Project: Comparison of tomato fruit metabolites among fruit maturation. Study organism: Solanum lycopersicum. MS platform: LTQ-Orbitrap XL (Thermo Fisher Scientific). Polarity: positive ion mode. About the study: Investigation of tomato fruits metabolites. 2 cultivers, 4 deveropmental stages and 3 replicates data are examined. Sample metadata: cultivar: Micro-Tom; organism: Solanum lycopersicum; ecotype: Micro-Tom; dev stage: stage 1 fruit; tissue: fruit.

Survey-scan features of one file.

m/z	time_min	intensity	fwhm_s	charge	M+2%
554.288	20.81	2.8e5	9	-	-
472.342	20.81	5.5e4	9	-	-
936.516	20.81	5.3e4	18	1	-
490.353	20.84	1.5e5	11	1	-
946.501	20.84	3.1e4	13	-	-
473.754	20.87	6.0e4	13	2	-
488.759	20.87	5.7e4	13	2	-
644.341	20.87	4.5e4	9	2	-
569.786	20.87	4.1e4	14	2	-
407.733	20.87	4.1e4	13	2	-
644.295	20.87	3.6e4	11	-	-
115.039	20.87	2.7e4	30	-	-
327.432	20.87	2.7e4	16	-	-
576.389	20.90	2.5e5	13	1	-
554.781	20.90	2.4e5	7	2	-
525.286	20.90	1.9e5	13	2	-
662.262	20.90	1.5e5	11	2	-
592.384	20.90	1.5e5	13	1	-
635.807	20.90	1.4e5	11	2	-
657.789	20.90	1.3e5	9	2	-
1271.109	20.90	1.3e5	7	-	-
646.798	20.90	1.0e5	11	2	-
619.208	20.90	8.4e4	24	1	-
677.783	20.90	8.4e4	11	2	-
442.180	20.90	8.3e4	7	3	-
487.166	20.90	7.8e4	23	1	-
101.833	20.90	6.7e4	13	-	-
259.081	20.90	5.5e4	22	-	-
430.331	20.90	4.8e4	15	-	-
976.511	20.90	4.6e4	11	1	-
670.788	20.90	4.4e4	11	2	-
241.071	20.90	4.1e4	24	-	-
647.786	20.90	3.8e4	9	2	-
654.785	20.90	3.0e4	14	2	-
141.179	20.90	3.0e4	7	-	-
431.530	20.90	2.7e4	11	-	-
436.856	20.93	8.1e4	13	3	-
467.262	20.93	6.4e4	11	-	-
414.337	20.93	5.3e4	14	1	-
578.405	20.96	2.4e5	12	1	-
949.261	20.96	1.9e5	11	1	14
526.294	20.96	1.9e5	12	2	-
517.134	20.96	1.0e5	12	1	-
416.352	20.96	4.6e4	11	-	-
539.301	20.96	4.0e4	16	2	-
198.986	20.96	3.9e4	35	-	-
499.124	20.96	3.6e4	12	-	-
327.437	20.96	2.9e4	28	-	-
116.728	21.02	8.4e4	12	-	-
116.839	21.02	4.2e4	10	-	-
888.495	21.02	3.5e4	14	1	-
546.291	21.05	6.0e4	9	-	-
536.769	21.08	5.2e4	19	2	-
444.751	21.10	1.2e5	21	2	-
1130.559	21.10	2.9e4	10	1	-
1068.559	21.13	2.3e5	12	1	17
548.307	21.13	2.2e5	15	2	-
612.411	21.13	1.4e5	12	1	-
525.778	21.13	9.3e4	15	2	-
534.248	21.13	8.3e4	13	1	90
459.756	21.13	5.2e4	19	-	-
363.725	21.13	3.1e4	13	2	-
1032.538	21.16	9.2e4	10	1	-
450.358	21.16	4.1e4	13	1	-
547.299	21.16	3.2e4	17	-	-
209.154	21.16	3.1e4	15	-	-
388.175	21.18	9.9e4	20	1	-
567.255	21.18	6.1e4	13	2	-
544.755	21.21	5.0e4	10	2	-
678.370	21.21	3.1e4	8	-	-
327.446	21.21	2.8e4	14	-	-
857.271	21.27	1.9e5	11	1	14
738.442	21.27	3.2e4	14	1	-
549.296	21.29	7.9e4	13	2	-
550.228	21.32	8.6e4	17	1	-
968.506	21.32	6.6e4	9	1	-
624.411	21.32	4.3e4	12	1	-
1080.559	21.34	4.8e4	13	1	-
235.186	21.41	2.8e4	15	-	-
1108.554	21.46	2.9e4	9	1	-
652.406	21.48	8.2e4	9	1	-
563.294	21.48	7.3e4	8	2	-
482.285	21.48	5.1e4	16	2	-
634.395	21.48	2.9e4	8	-	-
1094.538	21.53	1.0e5	10	1	20
556.286	21.53	7.3e4	10	2	-
540.947	21.53	4.7e4	17	-	-
327.434	21.53	3.2e4	8	-	-
944.502	21.55	3.4e4	20	-	-
577.812	21.55	3.4e4	10	-	-
918.373	21.57	6.3e4	16	3	-
577.848	21.57	4.7e4	4	-	-
309.987	21.57	3.3e4	10	-	-
918.605	21.59	1.3e5	10	1	-
918.393	21.59	1.2e5	7	1	-
918.408	21.59	1.1e5	14	1	16
918.293	21.59	7.1e4	15	3	-
918.309	21.59	6.0e4	9	3	-
198.990	21.59	5.6e4	11	-	-
594.355	21.59	3.7e4	10	-	-
